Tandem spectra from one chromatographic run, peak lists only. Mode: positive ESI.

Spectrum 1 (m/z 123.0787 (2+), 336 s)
78.034 7
80.049 100
82.052 56
96.044 26
106.029 10

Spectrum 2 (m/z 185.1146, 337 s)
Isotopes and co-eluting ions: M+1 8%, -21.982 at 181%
51.036 1
58.065 2
59.061 1
99.041 1
104.959 1
112.076 2
123.117 2
126.111 1
128.900 1
185.115 100

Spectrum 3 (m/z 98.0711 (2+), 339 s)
54.034 17
56.037 2
56.050 2
57.021 2
57.045 23
71.060 3
81.045 65
98.071 100

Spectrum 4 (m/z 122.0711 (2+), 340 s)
54.034 7
58.029 2
62.929 1
68.050 1
81.021 1
81.045 17
82.052 13
95.060 7
104.070 1
105.045 1
122.071 100

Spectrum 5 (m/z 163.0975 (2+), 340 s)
53.841 2
54.034 100
55.055 21
57.070 63
81.045 87
82.052 9
82.133 2
83.085 6
89.060 45
89.826 2
95.060 4
101.096 9
107.070 3
110.071 12
121.966 3
122.071 74
123.079 9
136.087 10
139.977 2
140.082 3
147.554 2
163.098 83

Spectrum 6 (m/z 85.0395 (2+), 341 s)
58.065 2
68.050 3
85.040 100

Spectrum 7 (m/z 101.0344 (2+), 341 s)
55.055 1
56.050 2
57.070 4
58.029 2
59.061 100
60.045 6
84.068 1
101.034 5

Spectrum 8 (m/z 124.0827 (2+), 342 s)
56.050 13
81.053 29
82.052 35
83.024 23
83.056 43
83.060 100
97.076 16
107.060 12

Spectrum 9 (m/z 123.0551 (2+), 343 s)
78.034 1
80.049 9
82.052 44
96.044 2
106.029 1
123.055 100

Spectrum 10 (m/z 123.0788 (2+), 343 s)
78.034 3
80.049 48
82.052 100
96.044 12
106.029 4
123.079 5

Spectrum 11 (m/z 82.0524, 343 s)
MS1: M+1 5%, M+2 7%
52.049 3
54.034 31
55.037 62
67.029 19
82.052 100

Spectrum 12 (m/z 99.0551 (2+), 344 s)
54.034 5
55.037 5
55.054 4
56.050 18
57.021 1
57.045 27
57.070 1
58.029 32
58.053 4
58.065 12
59.061 1
71.049 1
71.060 4
72.044 27
79.054 2
81.045 3
81.070 4
82.042 3
82.048 20
82.065 25
84.056 1
99.055 100

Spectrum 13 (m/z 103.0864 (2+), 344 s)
59.061 100
60.045 1
60.056 3
74.024 2
75.027 2
85.039 3
85.048 1
85.076 5
103.086 3

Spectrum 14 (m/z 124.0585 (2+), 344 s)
56.050 9
73.864 8
81.045 10
81.053 11
82.052 14
83.024 8
83.056 23
83.060 52
97.076 9
107.060 6
124.059 100

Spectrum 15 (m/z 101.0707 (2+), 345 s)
55.054 1
56.050 2
57.070 3
58.029 2
59.061 100
60.045 7
84.068 1
101.071 8

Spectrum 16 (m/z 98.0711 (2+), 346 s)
54.034 18
56.037 5
56.050 1
57.021 3
57.045 23
71.060 3
81.045 63
98.071 100

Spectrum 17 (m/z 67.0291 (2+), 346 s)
67.029 100
67.054 1

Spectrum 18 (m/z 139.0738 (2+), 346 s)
55.055 20
56.050 6
57.021 17
57.045 7
58.029 11
59.061 5
68.997 11
69.034 15
69.070 13
81.045 9
83.049 12
93.070 6
97.065 5
97.076 7
98.047 100
98.071 14
99.043 5
111.008 7
112.050 6
121.101 7
122.071 13
139.074 15

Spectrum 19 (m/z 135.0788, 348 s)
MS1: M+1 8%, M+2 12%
53.026 1
67.042 2
68.037 10
82.052 2
84.032 1
93.045 60
94.052 100
95.060 2
107.085 5
108.068 1
120.055 1
135.079 73

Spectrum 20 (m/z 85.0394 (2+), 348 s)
58.065 1
68.050 2
85.040 100

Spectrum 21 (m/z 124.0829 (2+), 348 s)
73.864 12
82.052 27
83.024 13
83.056 53
83.060 100

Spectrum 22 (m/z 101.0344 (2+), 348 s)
55.055 1
56.050 2
57.070 4
58.029 3
59.061 100
60.045 8
84.068 2
101.035 7

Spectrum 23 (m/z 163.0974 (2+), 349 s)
54.034 100
55.055 7
57.070 21
67.042 1
81.045 77
82.052 6
83.085 3
89.060 17
95.060 2
98.071 1
101.096 4
107.070 3
109.076 1
110.071 4
122.047 5
122.071 65
123.079 7
136.087 8
140.082 6
146.071 1
163.098 67

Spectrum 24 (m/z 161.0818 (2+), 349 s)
54.034 6
66.034 4
67.029 6
68.050 35
69.045 4
79.029 31
92.049 7
93.045 51
94.040 3
94.052 4
95.060 12
96.044 13
105.045 3
107.060 4
108.056 4
111.055 5
119.060 13
120.056 94
121.063 32
134.071 17
138.066 4
161.082 100

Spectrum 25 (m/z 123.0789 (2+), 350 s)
80.049 8
82.052 100
96.044 2
106.029 1
123.079 4

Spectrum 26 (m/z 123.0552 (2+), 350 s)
80.049 9
82.052 99
96.044 2
123.055 100

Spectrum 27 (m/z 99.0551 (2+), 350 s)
54.034 4
55.037 4
55.054 1
56.050 13
57.021 1
57.045 30
58.029 33
58.053 4
58.065 11
71.049 1
71.060 3
72.044 26
72.081 1
79.054 1
81.045 4
81.070 3
82.042 4
82.048 20
82.065 18
84.056 1
99.055 100
104.060 1

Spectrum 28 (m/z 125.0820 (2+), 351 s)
56.050 2
67.029 1
81.045 1
83.035 1
83.056 2
83.060 17
84.055 8
84.064 9
98.071 1
108.055 3
125.082 100

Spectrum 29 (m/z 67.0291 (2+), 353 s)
67.029 100

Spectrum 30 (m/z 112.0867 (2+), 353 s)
53.998 1
54.034 2
55.018 2
56.050 1
59.061 3
68.050 2
69.045 1
70.029 1
70.053 35
70.065 7
71.037 32
71.060 8
81.045 1
83.060 1
84.068 1
85.076 5
95.024 1
95.060 6
97.063 1
112.087 100

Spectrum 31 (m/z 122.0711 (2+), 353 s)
54.034 8
58.029 1
62.929 1
67.029 1
68.049 1
70.065 1
81.021 2
81.045 18
82.052 13
95.060 10
105.045 1
122.071 100
140.082 1

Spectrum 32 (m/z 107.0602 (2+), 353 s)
53.002 2
56.050 3
66.034 100
67.042 1
79.054 3
80.049 4
89.060 8
91.054 2
107.060 21

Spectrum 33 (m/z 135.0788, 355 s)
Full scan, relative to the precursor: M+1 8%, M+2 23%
67.042 1
68.037 9
93.045 58
94.052 100
95.060 2
107.086 3
108.068 1
135.079 69

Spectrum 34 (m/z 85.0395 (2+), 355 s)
58.065 1
68.050 3
85.040 100

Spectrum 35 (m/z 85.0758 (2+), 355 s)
58.065 15
68.050 21
85.076 100

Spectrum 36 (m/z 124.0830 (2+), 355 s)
73.863 1
82.052 2
83.056 3
83.060 5
124.087 100

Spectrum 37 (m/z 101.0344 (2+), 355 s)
56.050 2
57.070 2
58.029 2
59.061 100
60.045 7
84.068 1
101.035 4

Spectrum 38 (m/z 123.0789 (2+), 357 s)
80.049 6
82.052 100
96.044 2
123.079 5

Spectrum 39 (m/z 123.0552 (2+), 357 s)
80.049 8
82.052 100
96.044 1
123.055 72

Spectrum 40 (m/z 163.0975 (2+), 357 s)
54.034 84
55.055 7
56.050 1
57.070 17
67.029 1
81.045 77
82.052 7
83.085 1
89.060 14
95.060 5
101.096 1
107.070 3
107.086 1
110.071 9
121.076 3
122.047 6
122.071 57
123.079 11
136.087 15
140.082 5
146.071 3
163.098 100

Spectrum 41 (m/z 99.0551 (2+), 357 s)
54.034 4
55.037 4
55.055 1
56.050 22
57.021 1
57.045 32
58.029 36
58.053 5
58.065 12
60.045 1
71.049 1
71.060 5
72.044 26
79.054 1
81.045 3
81.070 4
82.042 3
82.048 22
82.065 24
84.056 1
92.075 1
99.055 100

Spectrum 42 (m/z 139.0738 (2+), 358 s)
55.055 7
56.050 9
57.021 20
57.045 12
58.029 10
59.061 11
68.997 9
69.070 5
72.081 4
81.045 12
95.060 5
96.055 4
97.076 15
98.047 100
98.071 22
99.043 8
110.071 5
111.008 7
112.050 7
112.087 7
122.071 24
139.074 22

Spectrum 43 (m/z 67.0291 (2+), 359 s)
67.029 100

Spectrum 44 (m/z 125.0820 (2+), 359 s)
67.029 2
81.045 2
83.035 1
83.060 16
84.055 8
84.064 5
108.055 2
125.082 100

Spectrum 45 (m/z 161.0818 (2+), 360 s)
52.018 3
54.034 7
66.034 4
67.029 7
68.050 36
69.045 4
79.029 34
92.049 5
93.045 49
94.052 4
95.060 12
96.044 13
105.045 3
107.060 4
108.056 5
111.055 5
119.060 12
120.056 94
121.063 34
134.071 17
138.066 3
161.082 100

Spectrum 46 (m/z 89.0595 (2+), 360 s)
54.659 2
59.061 5
63.044 3
71.060 3
71.068 6
72.044 23
87.021 3
89.060 100
93.561 3
95.888 3
101.606 3
103.536 3

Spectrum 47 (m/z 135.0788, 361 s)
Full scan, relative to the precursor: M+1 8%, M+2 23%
52.019 1
53.026 1
67.042 1
68.037 10
82.052 2
93.045 60
94.052 100
95.060 2
107.086 2
108.068 2
135.079 75

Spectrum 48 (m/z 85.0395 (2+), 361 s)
58.065 1
68.050 1
85.040 100

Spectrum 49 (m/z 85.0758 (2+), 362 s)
58.065 11
68.050 28
85.076 100

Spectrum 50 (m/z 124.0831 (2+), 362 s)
73.863 1
82.052 1
83.056 2
83.060 5
97.076 1
124.087 100

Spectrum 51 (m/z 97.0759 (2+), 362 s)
54.034 1
55.055 1
56.013 3
56.050 18
57.058 1
68.050 2
69.045 1
70.065 5
80.049 5
82.052 3
97.076 100

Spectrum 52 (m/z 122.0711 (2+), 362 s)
54.034 8
58.029 2
67.029 1
68.050 1
81.021 2
81.045 18
82.052 13
95.060 10
105.045 1
122.071 100

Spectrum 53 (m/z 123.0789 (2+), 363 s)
80.049 4
82.053 100
123.079 5

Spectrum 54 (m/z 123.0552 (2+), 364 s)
80.049 5
82.052 100
123.055 53

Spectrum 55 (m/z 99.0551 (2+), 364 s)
54.034 3
55.029 1
55.037 4
55.055 2
56.050 21
57.021 1
57.045 31
58.029 33
58.053 5
58.065 10
71.049 1
71.060 4
72.044 19
79.054 1
80.050 1
81.045 3
81.070 3
82.042 3
82.048 19
82.065 24
84.056 1
99.055 100

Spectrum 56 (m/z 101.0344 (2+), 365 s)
55.055 1
56.050 2
57.070 2
58.029 1
59.061 100
60.045 7
84.068 1
101.035 5

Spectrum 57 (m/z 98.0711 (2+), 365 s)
54.034 18
56.037 5
56.050 2
57.021 3
57.045 22
71.060 3
81.045 64
98.071 100

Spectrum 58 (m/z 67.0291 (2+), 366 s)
67.029 100

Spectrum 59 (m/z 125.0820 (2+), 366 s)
56.050 2
57.045 2
72.511 1
81.045 2
83.035 1
83.060 14
84.055 9
84.064 7
97.076 2
98.071 3
108.056 3
125.082 100

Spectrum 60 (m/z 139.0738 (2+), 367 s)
55.054 5
56.050 13
57.021 20
57.045 17
58.029 10
59.061 14
68.997 7
70.040 4
71.060 4
72.081 5
81.045 20
95.060 8
96.055 5
97.076 13
98.047 100
98.071 32
99.043 10
111.008 4
112.051 10
112.087 7
122.071 40
139.074 19

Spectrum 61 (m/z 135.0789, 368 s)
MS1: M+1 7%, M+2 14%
67.042 1
68.037 10
82.052 1
93.045 62
94.052 100
95.060 2
107.085 3
108.068 1
135.079 71

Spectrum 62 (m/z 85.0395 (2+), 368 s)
58.065 1
68.050 3
85.040 100

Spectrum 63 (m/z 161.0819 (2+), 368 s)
54.034 8
66.034 4
67.029 5
68.050 35
69.045 4
79.029 32
80.049 2
92.049 5
93.045 51
94.052 4
95.060 13
96.044 15
105.045 3
107.060 3
108.055 5
111.055 5
119.060 12
120.056 88
121.063 33
134.071 16
144.056 3
161.082 100

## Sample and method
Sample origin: Mus musculus
MS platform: Thermo Exactive Plus Orbitrap
Treatment: cystine starvation plus LPS
Material: bone marrow-derived macrophages
Time: 9 h
Method: HILIC, positive mode
Genotype: wild type
Sample: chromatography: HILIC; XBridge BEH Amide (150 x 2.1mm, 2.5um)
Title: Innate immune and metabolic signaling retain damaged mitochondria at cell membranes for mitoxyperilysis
